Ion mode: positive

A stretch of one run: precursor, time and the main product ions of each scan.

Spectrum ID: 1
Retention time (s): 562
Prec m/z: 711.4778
Peak m/z;Int.
115.0781;11
195.1455;10
215.1504;9
223.1426;15
233.1631;11
273.1764;11
277.1739;9
285.8793;9
287.2194;10
302.2059;12
325.2411;11
372.2305;9
389.2604;12
460.3642;9
477.3051;9
486.3336;9
520.3397;10
533.3468;10
563.3777;12
569.5612;10
603.9141;9
662.7587;12
684.4894;9
707.4576;9
709.0164;11
709.4842;9
709.5436;9
711.4810;100

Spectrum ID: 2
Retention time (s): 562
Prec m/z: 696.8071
Peak m/z;Int.
117.0852;8
143.0105;7
157.1271;10
166.1273;12
190.9006;32
208.9185;8
215.1512;8
233.1766;9
242.7979;8
245.1553;6
262.1809;7
273.1902;7
293.8712;7
316.8474;8
322.2329;7
325.6996;7
329.2385;7
339.9641;6
366.2285;6
463.8131;7
488.9887;7
634.9173;8
637.6072;8
691.9816;7
694.5831;7
695.0109;10
695.1599;8
696.8027;100

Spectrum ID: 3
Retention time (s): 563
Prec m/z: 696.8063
Peak m/z;Int.
108.0852;7
137.1064;9
166.1272;6
175.1274;6
179.0834;6
183.1381;7
190.9068;24
233.1715;12
237.1702;11
273.1977;7
278.1282;7
293.2108;7
331.2109;7
337.2231;7
358.8145;10
366.1320;6
404.1375;8
452.7865;6
531.4006;6
553.0234;6
554.3833;6
572.4197;7
640.9241;7
693.4675;6
693.6602;7
693.6941;10
693.9952;7
696.8074;100

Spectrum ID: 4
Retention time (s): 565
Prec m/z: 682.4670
Peak m/z;Int.
87.0420;12
108.0853;12
117.0898;11
137.1072;7
157.1027;6
175.1343;17
177.1103;8
195.1420;15
197.0841;6
233.1742;9
264.1823;6
271.8333;7
283.2580;12
284.1956;7
298.7405;8
338.2518;9
366.9130;8
389.2440;7
457.2144;8
607.4385;7
625.3826;9
626.6761;8
677.9384;7
679.9733;8
680.4514;8
680.5121;6
680.9383;6
682.4648;100

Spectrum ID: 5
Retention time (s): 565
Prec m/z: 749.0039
Peak m/z;Int.
99.0831;15
117.0953;17
175.1366;14
178.1186;9
186.1204;13
248.8339;10
322.2200;12
345.8914;9
351.2308;12
353.2027;8
383.2125;9
408.9528;12
415.9463;11
494.3119;9
546.3647;9
575.3779;10
583.3444;9
590.5554;12
599.8737;9
697.1471;10
712.2568;13
745.5031;31
745.8363;100
746.1750;29
746.5051;33
746.5469;31
747.0709;11
749.0139;47

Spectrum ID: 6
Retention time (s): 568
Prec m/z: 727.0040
Peak m/z;Int.
99.0822;10
99.0948;10
117.0906;36
137.1071;15
175.1301;16
283.2677;19
359.2533;10
379.7424;11
445.2953;9
454.7694;12
465.3348;12
473.3456;13
496.3441;9
497.8070;10
511.3302;15
546.3506;11
563.6791;10
589.9222;10
679.4758;10
686.4226;12
724.0104;15
724.1979;13
724.2513;24
724.4942;24
724.5394;19
724.7468;18
725.0427;29
727.0046;100

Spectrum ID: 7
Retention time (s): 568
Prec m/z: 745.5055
Peak m/z;Int.
87.0550;8
97.0658;12
115.0734;8
179.0639;9
259.8426;16
265.1785;9
311.7251;9
325.2217;15
364.1237;9
378.0822;10
404.2739;9
409.1834;10
409.2448;10
414.0827;9
431.1053;9
442.7008;11
453.2423;8
455.9574;8
468.3148;9
469.3089;9
493.6593;9
494.3198;9
661.7681;8
741.3124;9
741.5358;9
743.5240;13
743.5873;21
745.4989;100

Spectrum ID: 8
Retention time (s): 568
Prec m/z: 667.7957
Peak m/z;Int.
108.0834;26
158.0869;11
162.9072;12
175.1367;15
205.0773;11
215.1392;15
216.1634;11
224.1684;10
234.8289;14
235.1594;11
248.1596;11
254.9869;11
273.8617;13
283.2632;20
284.8129;12
313.2135;16
371.2415;13
380.2507;11
384.7468;14
391.2924;11
433.2822;11
589.2288;11
621.4197;11
638.9459;12
664.3998;12
665.0910;11
665.7937;11
667.7864;100

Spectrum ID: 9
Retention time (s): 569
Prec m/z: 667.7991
Peak m/z;Int.
81.0319;37
89.1135;44
99.0814;31
101.0954;52
108.0852;57
157.0997;66
157.1227;44
215.1476;47
215.1938;45
216.1523;34
224.1415;36
267.1762;43
273.1862;33
306.2075;32
309.2405;36
331.2043;82
335.1952;38
380.2423;32
414.1485;31
438.2282;37
447.3058;100
484.8430;38
505.3812;34
554.8785;43
652.5919;36
665.3392;38
665.4530;69
666.1161;34

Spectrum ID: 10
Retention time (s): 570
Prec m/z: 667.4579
Peak m/z;Int.
99.0798;16
108.0820;22
115.0798;12
117.0900;9
179.0704;11
185.1133;9
206.1394;12
215.1520;13
237.1553;9
239.1348;12
244.1702;11
266.1740;9
267.1774;10
306.2050;12
331.2242;10
332.9927;12
337.1586;12
390.2598;12
433.2242;11
467.3001;13
497.4199;19
611.4223;12
621.4230;11
663.8384;14
663.9158;9
664.4542;9
665.6925;10
667.4500;100

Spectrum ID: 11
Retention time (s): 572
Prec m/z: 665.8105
Peak m/z;Int.
103.0742;23
115.0758;39
137.1149;26
157.1248;39
166.1322;28
175.1288;31
215.1499;56
233.1761;39
238.1599;22
255.1805;35
267.1745;24
325.2213;26
327.0154;32
355.3565;25
413.4008;24
415.2571;23
420.2910;23
439.2247;25
505.3370;37
565.1504;27
586.0392;28
615.0304;29
621.4261;36
661.9958;31
662.4655;30
662.5170;31
663.4611;100
663.7476;44

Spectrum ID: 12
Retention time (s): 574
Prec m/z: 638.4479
Peak m/z;Int.
125.0964;7
145.0944;7
158.9915;7
161.0578;6
173.1195;9
183.9643;7
198.1306;7
209.0777;7
261.1355;8
283.2639;18
300.1370;9
354.1581;7
366.2263;8
381.1164;7
440.2399;7
467.1137;10
486.1428;6
489.4299;7
556.9567;6
562.7144;8
571.3631;7
580.9238;7
601.0355;7
609.6570;7
634.9028;7
636.0496;7
636.4786;7
638.4515;100
